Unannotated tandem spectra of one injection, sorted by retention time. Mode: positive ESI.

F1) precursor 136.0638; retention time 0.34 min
productMz = [91.0551, 92.0256, 94.0411, 107.0508, 109.0509, 117.0578, 119.0359, 120.0379, 136.0631]
int = [181, 192, 65, 138, 50, 28, 999, 73, 447]

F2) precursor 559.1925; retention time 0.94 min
productMz = [144.0799, 146.0602, 159.0911, 188.0710, 189.0737, 205.0979, 206.1009]
int = [23, 110, 34, 999, 127, 274, 38]

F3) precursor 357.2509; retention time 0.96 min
productMz = [117.0354, 127.0390, 129.1029, 135.0454, 136.0489, 140.0482, 145.0307, 163.0392, 164.0417, 165.0663]
int = [69, 23, 195, 167, 22, 26, 130, 999, 106, 20]

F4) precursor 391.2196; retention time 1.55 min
productMz = [72.0831, 87.0554, 114.0934, 118.0863, 120.0805, 159.1129, 160.1159, 163.0387, 187.1102, 205.1178, 206.1225, 231.0463]
int = [92, 39, 64, 144, 38, 999, 105, 78, 189, 328, 28, 49]

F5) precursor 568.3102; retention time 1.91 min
productMz = [86.0989, 110.0722, 138.0700, 178.1311, 192.0784, 209.1018, 223.1572, 247.1328, 251.1517, 252.1555, 278.1971, 304.1811, 322.1885, 323.1890, 384.1870, 385.1931, 407.2755, 435.2715, 436.2770, 455.2255, 568.3101]
int = [72, 728, 73, 58, 129, 237, 286, 54, 302, 84, 82, 118, 999, 66, 350, 64, 74, 150, 67, 90, 478]

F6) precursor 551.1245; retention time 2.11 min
productMz = [135.0418, 145.0278, 163.0396, 164.0433, 195.0876, 213.0078, 231.0175, 249.0299, 255.0179, 273.0293, 341.0577, 369.0454, 374.0761, 375.0386, 387.0645, 393.0497, 405.0727, 411.0582, 412.0620, 423.0776, 429.0683, 430.0734]
int = [81, 55, 999, 106, 62, 32, 33, 26, 36, 77, 24, 40, 51, 26, 45, 47, 44, 147, 39, 27, 186, 48]

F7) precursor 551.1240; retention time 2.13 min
productMz = [135.0440, 145.0296, 163.0397, 164.0432, 195.0880, 213.0087, 231.0163, 249.0267, 255.0174, 273.0283, 323.0410, 341.0550, 374.0749, 387.0597, 393.0525, 405.0696, 411.0629, 412.0647, 423.0827, 429.0691, 430.0775, 447.0819]
int = [55, 41, 999, 122, 32, 26, 50, 40, 40, 77, 31, 25, 50, 40, 64, 49, 156, 26, 25, 167, 33, 33]

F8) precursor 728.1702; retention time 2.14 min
productMz = [163.0396, 164.0421, 215.0541, 355.1028, 374.0762, 377.0852, 378.0884, 585.1135]
int = [425, 47, 22, 72, 45, 999, 126, 21]

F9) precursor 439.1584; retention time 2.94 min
productMz = [112.0125, 129.1019, 136.0726, 163.0366, 185.0408, 201.0355, 202.0600, 203.0648, 243.0920, 259.0794, 303.0756, 321.0870, 439.1579]
int = [25, 32, 34, 26, 78, 41, 145, 45, 24, 31, 39, 25, 999]

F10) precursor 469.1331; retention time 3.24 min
productMz = [86.0982, 110.0730, 129.1038, 136.0762, 147.0740, 229.0728, 240.1340, 317.0857, 318.0819, 337.0898, 469.1321]
int = [24, 69, 68, 90, 32, 26, 27, 395, 60, 27, 999]

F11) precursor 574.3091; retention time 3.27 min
productMz = [72.0820, 86.0993, 129.1050, 157.0981, 163.0381, 171.1504, 199.1460, 200.1469, 201.1260, 215.1392, 216.1410, 229.1169, 233.1145, 243.1347, 244.1379, 245.1375, 342.2028, 343.2044, 572.0450]
int = [41, 128, 88, 35, 47, 168, 150, 75, 118, 425, 39, 66, 179, 999, 157, 34, 206, 53, 37]

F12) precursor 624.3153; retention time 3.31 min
productMz = [310.1477, 393.9708, 475.9950, 477.9907, 540.0062, 558.0168, 622.0288]
int = [21, 25, 23, 39, 103, 42, 999]

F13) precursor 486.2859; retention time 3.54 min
productMz = [86.0980, 110.0720, 116.0730, 129.1014, 130.0850, 142.1247, 143.1167, 147.1148, 158.0884, 171.1131, 175.1220, 187.1077, 187.1447, 188.1471, 199.1811, 215.1395, 227.1767, 229.0914, 314.1810, 328.2007, 333.0806, 385.2206]
int = [324, 94, 100, 171, 82, 131, 150, 74, 81, 94, 120, 147, 999, 108, 192, 93, 124, 94, 99, 72, 72, 113]

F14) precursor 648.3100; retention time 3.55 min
productMz = [72.0827, 110.0715, 169.0977, 186.1243, 197.0914, 214.1196, 221.1041, 229.0936, 249.0992, 266.1181, 271.1040, 301.1305, 311.1359, 328.1626, 358.1509, 365.1809, 381.1528, 382.1381, 399.1631, 427.2311, 569.2673, 570.2709]
int = [133, 300, 257, 363, 201, 999, 138, 448, 244, 143, 997, 178, 303, 887, 230, 144, 273, 408, 304, 129, 540, 144]

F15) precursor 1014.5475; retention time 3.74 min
productMz = [163.0378, 301.0739, 545.2014, 1014.5460]
int = [37, 36, 30, 999]

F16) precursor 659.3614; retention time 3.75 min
productMz = [86.0972, 157.1341, 185.1289, 199.1816, 201.1236, 227.1758, 229.1188, 230.1226, 247.1298, 272.1602, 300.1559, 301.1591, 342.2025, 367.2346, 368.2254, 385.2460, 386.2487, 413.2406, 414.2415, 498.3304, 526.3261, 659.3615]
int = [97, 74, 53, 38, 77, 46, 632, 55, 90, 59, 999, 154, 34, 49, 21, 208, 38, 261, 60, 23, 51, 35]

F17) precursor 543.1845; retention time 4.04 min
productMz = [86.0989, 110.0718, 120.0803, 129.1023, 136.0770, 137.0597, 145.0990, 155.1238, 156.0758, 159.0931, 163.0399, 175.1189, 187.0898, 201.1247, 213.1280, 228.1317, 295.1300, 317.0796, 335.0977, 541.2339, 541.2885, 543.1850]
int = [63, 78, 100, 127, 96, 52, 42, 45, 51, 102, 75, 44, 44, 42, 54, 49, 41, 44, 50, 54, 57, 999]

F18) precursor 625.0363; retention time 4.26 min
productMz = [393.9706, 455.9877, 475.9932, 477.9904, 540.0052, 558.0165, 622.0294, 623.0319]
int = [23, 21, 25, 47, 116, 43, 999, 169]

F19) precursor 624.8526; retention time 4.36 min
productMz = [393.9698, 475.9922, 477.9900, 540.0065, 558.0165, 622.0287, 623.0321]
int = [22, 24, 40, 111, 38, 999, 162]

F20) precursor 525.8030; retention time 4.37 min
productMz = [70.0675, 86.0958, 117.0316, 120.0809, 129.1037, 145.0295, 149.0614, 157.0593, 163.0391, 174.0882, 177.0550, 217.1348, 219.1465, 245.1297, 247.1427, 260.1925, 265.0851, 344.1967, 394.2231, 425.7657, 491.2696]
int = [32, 41, 31, 40, 52, 442, 56, 46, 142, 40, 999, 34, 31, 78, 85, 31, 29, 29, 43, 36, 38]

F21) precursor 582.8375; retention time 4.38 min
productMz = [120.0814, 121.0843, 129.1025, 171.1128, 199.1080, 217.0821, 219.1494, 220.1531, 226.1557, 233.1138, 242.1862, 247.1442, 248.1481, 314.1343, 334.1602, 360.2297, 394.2131, 413.2052, 431.2155, 432.2175, 559.3104, 560.3121]
int = [999, 103, 398, 60, 121, 58, 859, 125, 36, 54, 137, 524, 106, 87, 59, 48, 71, 41, 346, 112, 127, 37]

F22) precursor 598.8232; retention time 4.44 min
productMz = [120.0815, 121.0855, 129.1026, 130.1051, 150.0557, 161.0963, 163.0396, 165.0907, 171.1122, 199.1096, 217.0839, 219.1501, 220.1525, 242.1866, 247.1442, 248.1469, 265.0873, 314.1357, 359.0765, 463.1866, 464.1867, 591.2797]
int = [999, 99, 445, 71, 49, 54, 123, 55, 71, 82, 103, 794, 191, 91, 567, 54, 72, 123, 58, 347, 76, 107]

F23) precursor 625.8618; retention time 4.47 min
productMz = [86.0970, 120.0819, 147.1121, 163.0400, 173.1285, 201.1247, 202.0820, 245.1293, 247.1451, 260.1980, 344.1983, 393.9682, 463.2690, 477.9908, 491.2635, 506.3326, 540.0096, 541.0067, 559.0183, 622.0283, 623.0322, 624.0350]
int = [44, 37, 35, 29, 49, 32, 45, 58, 37, 32, 47, 31, 29, 39, 32, 36, 76, 95, 29, 352, 999, 180]

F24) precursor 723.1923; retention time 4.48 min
productMz = [86.0975, 129.1032, 147.0449, 163.0393, 164.0437, 175.0396, 176.0425, 201.1234, 202.0823, 207.0657, 208.0691, 217.1199, 242.1871, 245.1279, 247.1443, 344.1969, 345.2151, 346.2140, 402.1994, 491.2668, 590.3318, 704.4330]
int = [28, 73, 38, 487, 64, 223, 27, 32, 41, 999, 122, 142, 30, 59, 41, 45, 72, 28, 34, 49, 30, 27]

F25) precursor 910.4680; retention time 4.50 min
productMz = [217.1339, 245.1288, 315.1671, 332.1620, 344.1972, 345.2007, 384.1884, 402.1987, 431.2295, 499.2505, 509.2766, 510.2797, 596.3086, 632.3060, 646.3204, 647.3206, 717.3924, 727.3786, 728.3677, 745.3881, 746.3916, 910.4667]
int = [183, 443, 92, 123, 390, 86, 95, 276, 92, 98, 824, 264, 137, 90, 192, 77, 116, 139, 179, 412, 197, 999]

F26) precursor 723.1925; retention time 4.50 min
productMz = [129.1041, 145.0272, 147.0444, 163.0394, 164.0434, 175.0400, 176.0426, 177.0540, 207.0655, 208.0696, 217.1223]
int = [26, 36, 34, 485, 66, 261, 21, 38, 999, 127, 28]

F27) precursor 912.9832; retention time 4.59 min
productMz = [129.1023, 242.1872, 245.1293, 309.1450, 344.1990, 431.2144, 432.2188, 480.2099, 510.2199, 559.3077, 560.3123, 590.3343, 672.3920, 870.9664, 871.4659, 871.9662, 885.9684, 886.4698, 886.9740, 887.4708, 904.4823, 912.9885]
int = [228, 165, 162, 163, 184, 989, 199, 175, 374, 608, 204, 171, 213, 397, 442, 230, 943, 999, 509, 229, 164, 162]

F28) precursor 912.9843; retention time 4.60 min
productMz = [129.1023, 230.1387, 242.1859, 245.1281, 344.1983, 423.1879, 431.2152, 432.2176, 480.2115, 492.2076, 510.2203, 559.3090, 560.3090, 590.3329, 672.3920, 870.9665, 871.4655, 871.9674, 885.9664, 886.4717, 886.9718, 887.4731]
int = [334, 169, 172, 175, 196, 169, 999, 208, 243, 212, 340, 661, 187, 165, 177, 383, 371, 236, 811, 857, 458, 168]

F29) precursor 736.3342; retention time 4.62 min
productMz = [120.0817, 129.1024, 136.0755, 217.1339, 219.1502, 242.1864, 245.1288, 247.1440, 313.1548, 344.1980, 346.2137, 410.2091, 431.2142, 432.2179, 463.7574, 464.2546, 472.7620, 543.3248, 559.3083, 594.8224, 656.4084, 672.3920]
int = [440, 637, 256, 912, 461, 388, 814, 703, 230, 251, 216, 552, 999, 241, 392, 265, 332, 234, 662, 213, 249, 460]

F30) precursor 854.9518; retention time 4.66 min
productMz = [129.1025, 201.1239, 216.0993, 217.1347, 245.1287, 247.1444, 297.1557, 303.1304, 315.1667, 344.1978, 371.1932, 398.2038, 416.2148, 463.1865, 491.2653, 590.3340, 591.2802, 592.2834, 647.3478, 704.3657, 803.4352, 854.9522]
int = [295, 276, 260, 290, 478, 292, 259, 240, 362, 627, 258, 248, 789, 943, 425, 388, 934, 292, 275, 259, 261, 999]

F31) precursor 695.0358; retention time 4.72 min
productMz = [86.0964, 107.0857, 117.0311, 129.1030, 135.0436, 135.0800, 136.0749, 145.0287, 163.0401, 163.0763, 164.0430, 173.1302, 177.0558, 319.0807, 517.1689]
int = [58, 30, 31, 39, 66, 151, 52, 29, 999, 160, 95, 40, 185, 28, 27]

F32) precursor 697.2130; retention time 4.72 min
productMz = [86.0972, 89.0419, 120.0812, 135.0807, 136.0765, 145.0320, 163.0395, 163.0750, 164.0423, 177.0524, 178.0582, 219.1481, 389.1284]
int = [50, 27, 27, 246, 28, 31, 999, 135, 120, 70, 45, 34, 35]

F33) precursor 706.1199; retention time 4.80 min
productMz = [86.0985, 120.0813, 121.0829, 134.0442, 145.0299, 163.0398, 173.1280, 177.0534, 178.0579, 201.0889, 201.1236, 243.1332, 268.1669, 281.1128, 282.1213, 286.1746, 296.1589, 314.1740, 350.1665, 443.2130, 622.3303, 644.0108]
int = [167, 498, 61, 58, 70, 215, 276, 999, 77, 113, 100, 97, 58, 375, 55, 71, 78, 77, 91, 57, 56, 59]

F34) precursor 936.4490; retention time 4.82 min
productMz = [120.0812, 136.0762, 201.1233, 217.1342, 245.1297, 246.1346, 261.1212, 281.1146, 299.1387, 313.1575, 346.1774, 347.1794, 364.1886, 365.1898, 410.2074, 411.2114, 499.2557, 527.2509, 573.2726, 574.2683, 624.2990, 936.4508]
int = [78, 366, 60, 293, 410, 43, 39, 51, 64, 145, 321, 81, 257, 43, 999, 227, 124, 92, 166, 41, 45, 179]

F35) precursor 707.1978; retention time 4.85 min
productMz = [129.0987, 145.0282, 146.0311, 149.0591, 163.0381, 177.0554, 178.0573, 183.1499, 513.1349, 644.0078]
int = [39, 205, 37, 42, 213, 999, 150, 37, 30, 30]

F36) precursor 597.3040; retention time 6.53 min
productMz = [98.9843, 135.1160, 147.1208, 149.1322, 155.0106, 173.0214, 261.0362, 263.2406, 335.0796, 337.2735, 338.2774]
int = [37, 46, 47, 33, 124, 43, 44, 80, 62, 999, 214]

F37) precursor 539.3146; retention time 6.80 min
productMz = [104.1077, 146.9814, 337.2010, 337.2753, 439.2218, 473.2019, 483.2489, 484.2521, 502.3277, 509.7758, 539.3152]
int = [314, 179, 74, 159, 23, 57, 999, 200, 77, 26, 34]

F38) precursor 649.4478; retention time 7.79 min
productMz = [649.4486]
int = [999]

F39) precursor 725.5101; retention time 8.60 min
productMz = [81.0714, 95.0835, 109.1006, 119.0866, 123.1170, 148.9956, 163.1461, 183.0428, 193.1611, 201.0544, 245.2256, 263.2354, 337.2752, 596.4631, 597.5002, 599.5052, 600.5081, 601.5027, 723.5078]
int = [40, 77, 45, 37, 106, 61, 55, 80, 37, 38, 53, 172, 160, 45, 51, 999, 412, 108, 38]

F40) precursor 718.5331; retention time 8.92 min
productMz = [109.1033, 135.1156, 148.9987, 239.2377, 265.2527, 306.2823, 307.2807, 308.2924, 573.4869, 574.4907, 575.5021, 576.5065, 577.5167, 578.5211, 579.5234, 595.4683]
int = [44, 56, 57, 41, 55, 141, 57, 72, 60, 37, 193, 99, 999, 380, 91, 84]

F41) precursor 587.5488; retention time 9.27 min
productMz = [558.0181, 587.5499]
int = [47, 999]

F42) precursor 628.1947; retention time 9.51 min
productMz = [73.0485, 91.0583, 149.0486, 167.0576, 223.0646, 225.0430, 226.0457, 267.0005, 281.0529, 285.0103, 286.0108, 297.0858, 299.0620, 300.0638, 301.0582, 355.0715, 356.0717, 357.0696, 359.0297, 360.0269, 371.1027, 373.0901]
int = [99, 77, 89, 82, 686, 254, 70, 86, 140, 503, 87, 119, 633, 202, 97, 999, 469, 226, 321, 93, 171, 99]

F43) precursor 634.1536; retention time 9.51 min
productMz = [225.0502, 357.0698, 358.0682, 365.1029, 634.1469]
int = [66, 75, 102, 111, 999]

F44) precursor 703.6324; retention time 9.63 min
productMz = [95.0874, 161.1319, 263.2382, 313.2707, 337.2778, 355.3016, 365.1019, 384.3274, 385.3300, 386.3328, 401.3522, 402.3545, 417.3485, 574.4982, 575.5032, 576.5050, 577.5079, 578.5172, 603.5344, 665.6017, 666.5975, 703.6321]
int = [18, 23, 49, 29, 17, 25, 22, 126, 68, 14, 51, 19, 18, 42, 293, 130, 27, 16, 24, 20, 17, 999]

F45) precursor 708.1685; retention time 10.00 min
productMz = [223.0644, 225.0611, 299.0614, 300.0592, 355.0691, 356.0728, 357.0708, 358.0669, 361.0294, 362.0238, 365.1055, 373.1032, 432.0907, 708.1681]
int = [67, 56, 44, 82, 76, 129, 111, 78, 50, 43, 39, 40, 57, 999]

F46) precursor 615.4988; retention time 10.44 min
productMz = [81.0692, 95.0860, 109.1009, 119.0843, 121.1022, 123.1174, 135.1171, 149.1328, 161.1338, 163.1460, 177.1625, 261.2217, 262.2226, 263.2371, 335.2601, 337.2737, 339.2909, 523.4553, 541.4628, 597.4888, 598.4918, 615.4968]
int = [70, 116, 131, 63, 89, 143, 147, 112, 92, 85, 65, 151, 93, 77, 283, 286, 73, 78, 103, 210, 113, 999]

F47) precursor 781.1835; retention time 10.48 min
productMz = [146.9819, 184.0734, 185.0787, 299.0620, 355.0720, 356.0691, 357.0675, 575.4985, 597.4875, 598.4911, 599.4990, 721.4743, 722.4771, 781.1879]
int = [39, 999, 33, 23, 27, 30, 42, 28, 153, 46, 51, 23, 20, 198]

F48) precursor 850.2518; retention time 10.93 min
productMz = [149.0467, 223.0628, 224.0638, 225.0421, 281.0506, 285.0111, 297.0842, 299.0609, 300.0613, 341.0193, 355.0707, 356.0719, 357.0674, 359.0268, 360.0298, 361.0248, 371.1019, 372.0996, 373.0794, 429.0922, 430.0926, 445.1198]
int = [66, 255, 70, 81, 138, 186, 114, 317, 91, 102, 999, 281, 152, 363, 119, 82, 398, 106, 65, 231, 83, 118]

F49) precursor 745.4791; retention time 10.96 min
productMz = [148.9978, 149.1344, 161.1354, 167.0116, 263.2349, 465.2412, 467.2538, 468.2571, 485.2756, 575.5029, 597.4907, 598.4919, 599.5059, 600.5050, 601.5167, 619.4709, 620.4718, 621.4828, 622.4948, 623.4951, 743.4627, 745.4758]
int = [999, 44, 44, 80, 69, 98, 184, 54, 46, 85, 219, 111, 216, 100, 101, 587, 245, 309, 103, 110, 48, 884]

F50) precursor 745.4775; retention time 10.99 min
productMz = [121.0981, 123.1184, 148.9971, 263.2377, 301.2122, 337.2772, 465.2365, 467.2534, 468.2614, 575.5034, 597.4855, 598.4913, 599.5044, 600.5121, 601.5145, 602.5210, 619.4717, 620.4748, 621.4841, 622.4843, 623.5047, 745.4765]
int = [37, 36, 999, 54, 47, 34, 64, 128, 38, 76, 196, 73, 245, 117, 146, 54, 620, 255, 285, 83, 75, 761]

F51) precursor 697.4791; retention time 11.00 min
productMz = [109.1028, 123.1191, 148.9979, 183.0415, 239.2386, 245.2302, 263.2393, 311.2912, 313.2740, 337.2759, 365.1080, 549.4840, 571.4715, 572.4775, 573.4904, 574.4958, 575.5037, 576.5076, 597.4759, 599.4997, 695.4601, 697.4788]
int = [52, 40, 231, 98, 82, 44, 42, 58, 103, 62, 87, 60, 120, 68, 135, 50, 999, 193, 41, 92, 52, 109]

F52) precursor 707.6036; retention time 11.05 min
productMz = [149.0001, 197.0788, 365.1054, 561.4784, 578.5233, 583.4710, 705.5897, 707.6061]
int = [8, 8, 10, 12, 12, 14, 18, 999]

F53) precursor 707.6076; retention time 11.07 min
productMz = [148.9965, 365.1041, 578.5099, 705.4894, 705.5914, 707.6071]
int = [13, 6, 7, 7, 55, 999]

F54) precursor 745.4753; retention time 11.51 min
productMz = [148.9973, 170.9756, 301.2119, 325.2106, 443.2560, 465.2343, 467.2562, 468.2593, 469.2650, 489.2383, 575.5006, 597.4950, 598.4899, 599.5002, 601.5157, 602.5208, 619.4683, 620.4731, 621.4841, 622.4871, 623.5001, 745.4756]
int = [319, 22, 42, 62, 25, 49, 94, 36, 23, 122, 23, 23, 24, 58, 144, 32, 91, 27, 82, 36, 155, 999]

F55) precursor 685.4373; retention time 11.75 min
productMz = [685.4365]
int = [999]

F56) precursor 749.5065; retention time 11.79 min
productMz = [87.0546, 148.9977, 167.0100, 301.2106, 467.2519, 469.2660, 495.2711, 599.4958, 601.5192, 602.5236, 607.3906, 621.4835, 622.4868, 623.4996, 624.5038, 625.5049, 663.4544, 685.4465, 745.4741, 746.4773, 747.4896, 749.5090]
int = [160, 999, 76, 82, 160, 139, 74, 103, 231, 166, 135, 110, 85, 648, 317, 84, 116, 82, 146, 996, 473, 717]

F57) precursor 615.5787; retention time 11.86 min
productMz = [283.2651, 615.5809]
int = [12, 999]

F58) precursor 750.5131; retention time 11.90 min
productMz = [123.1163, 148.9975, 167.0093, 263.2370, 467.2524, 468.2572, 469.2661, 599.5074, 600.4977, 601.5182, 602.5266, 603.5349, 615.5790, 621.4813, 622.4885, 623.5045, 624.5023, 625.5167, 746.4772, 747.4954, 748.4984, 750.5121]
int = [46, 999, 63, 60, 163, 51, 109, 76, 54, 355, 132, 54, 51, 174, 61, 757, 318, 51, 50, 416, 92, 396]

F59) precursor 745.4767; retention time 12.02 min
productMz = [148.9982, 170.9796, 301.2103, 302.2182, 325.2109, 443.2538, 465.2336, 467.2505, 468.2616, 489.2431, 597.4798, 599.5062, 600.5053, 601.5154, 602.5246, 619.4709, 621.4841, 622.4911, 623.5024, 624.4968, 743.4587, 745.4753]
int = [321, 50, 70, 18, 50, 66, 26, 102, 22, 49, 22, 48, 25, 86, 36, 25, 119, 68, 149, 24, 37, 999]

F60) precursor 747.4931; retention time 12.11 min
productMz = [148.9975, 170.9796, 301.2081, 325.2110, 443.2540, 465.2352, 467.2554, 468.2520, 469.2638, 489.2346, 599.5024, 600.5046, 601.5197, 602.5208, 615.4732, 619.4695, 621.4842, 622.4902, 623.5004, 624.5101, 745.4753, 747.4910]
int = [777, 32, 56, 40, 43, 35, 171, 39, 30, 124, 127, 47, 154, 77, 25, 31, 339, 167, 207, 89, 999, 563]

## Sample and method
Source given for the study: food metagenome
MS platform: maXis
Preparation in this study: Standard ethanol extraction of food; C18 reversed-phase UHPLC, Bruker maXis Impact QTOF, positive polarity LC-MS/MS.
Sample: material: Sweet_potato_baked_peel_eaten_fat_added_in_cooking; method: C18 UHPLC, positive mode, maXis Impact; extract: ethanol
Dataset: GFOP - Food - plate26 fruit/veg mixed
